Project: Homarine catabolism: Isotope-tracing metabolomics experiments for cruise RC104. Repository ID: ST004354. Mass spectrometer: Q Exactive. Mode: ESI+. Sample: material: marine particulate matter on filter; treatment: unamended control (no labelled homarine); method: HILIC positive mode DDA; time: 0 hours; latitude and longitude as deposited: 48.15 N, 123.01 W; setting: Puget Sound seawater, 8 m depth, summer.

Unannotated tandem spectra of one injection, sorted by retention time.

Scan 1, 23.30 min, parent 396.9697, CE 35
370.8992 = 100
216.0057 = 89
274.9599 = 76
211.0003 = 72
234.0153 = 67
379.1604 = 48
192.9902 = 44
339.1269 = 44
368.7643 = 40
370.0977 = 39
270.3036 = 39
231.1486 = 38
270.9669 = 35
333.0053 = 35

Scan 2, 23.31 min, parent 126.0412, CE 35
121.0152 = 100
101.0255 = 99
120.0326 = 90
103.0257 = 79
119.0357 = 71
102.0221 = 69
121.0361 = 37
85.0514 = 26
103.0190 = 16
120.0144 = 14
100.0245 = 13
51.9725 = 11
51.9616 = 10
84.9603 = 10

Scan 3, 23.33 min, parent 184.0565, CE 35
156.0078 = 100
137.9973 = 75
161.0408 = 64
155.0069 = 40
179.0239 = 39
117.0511 = 38
135.0615 = 36
118.0352 = 29
161.0130 = 27
136.0455 = 27
179.0510 = 26
136.9962 = 25
143.0300 = 18
143.0486 = 14

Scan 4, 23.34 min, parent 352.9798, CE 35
216.0054 = 100
211.0000 = 71
192.9892 = 69
234.0155 = 51
326.8853 = 33
239.0214 = 27
205.0570 = 21
112.1013 = 20
120.9997 = 19
188.0259 = 18
346.3156 = 18

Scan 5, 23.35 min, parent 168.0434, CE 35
145.0277 = 100
102.0223 = 78
120.0327 = 65
163.0382 = 33
122.0119 = 32
140.0222 = 12
168.0439 = 7
84.0120 = 5
143.0488 = 4
104.0015 = 3
78.0225 = 3
118.0352 = 3
100.0249 = 3
125.0381 = 3

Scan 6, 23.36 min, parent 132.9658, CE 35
72.0814 = 100
88.0221 = 54
94.7791 = 45
53.8333 = 43
60.4494 = 42
72.7510 = 39
128.5762 = 39
72.8167 = 38
72.2377 = 37

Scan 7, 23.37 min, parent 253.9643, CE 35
230.9487 = 100
212.9382 = 78
248.9462 = 24
253.9647 = 8
206.0387 = 3
91.9327 = 3
75.8938 = 3

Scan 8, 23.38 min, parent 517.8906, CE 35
220.2592 = 100
336.9010 = 41
379.2303 = 37
220.2477 = 33
464.0964 = 32
178.9682 = 30
127.1017 = 30
214.9797 = 30
128.9746 = 28
315.8693 = 28
266.9575 = 28
130.9969 = 28
86.8754 = 27
417.4921 = 27

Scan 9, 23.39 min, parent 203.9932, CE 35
154.9980 = 100
178.0141 = 58
173.0088 = 30
160.0034 = 5
180.9088 = 5
198.9196 = 5
136.9876 = 5
196.0247 = 5
180.9772 = 5
198.9879 = 4
201.0296 = 3
136.9966 = 3
199.0024 = 2
66.9536 = 2

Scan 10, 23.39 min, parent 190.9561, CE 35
190.9564 = 100
66.9975 = 3
99.0641 = 3
64.0446 = 3
126.0423 = 2
128.8319 = 2

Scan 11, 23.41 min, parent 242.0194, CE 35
195.9878 = 100
213.9985 = 95
218.9664 = 81
219.0039 = 55
236.9678 = 39
237.0159 = 38
213.9891 = 30
236.9470 = 27
194.9873 = 22
232.0002 = 19
237.0033 = 15
212.9987 = 11
151.9771 = 10
174.9561 = 10

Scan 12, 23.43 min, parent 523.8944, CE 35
272.9615 = 100
298.9410 = 30
301.9972 = 26
451.6693 = 24
440.8151 = 23
254.9988 = 23
174.0417 = 23
358.1033 = 22
252.1543 = 22
301.9211 = 22
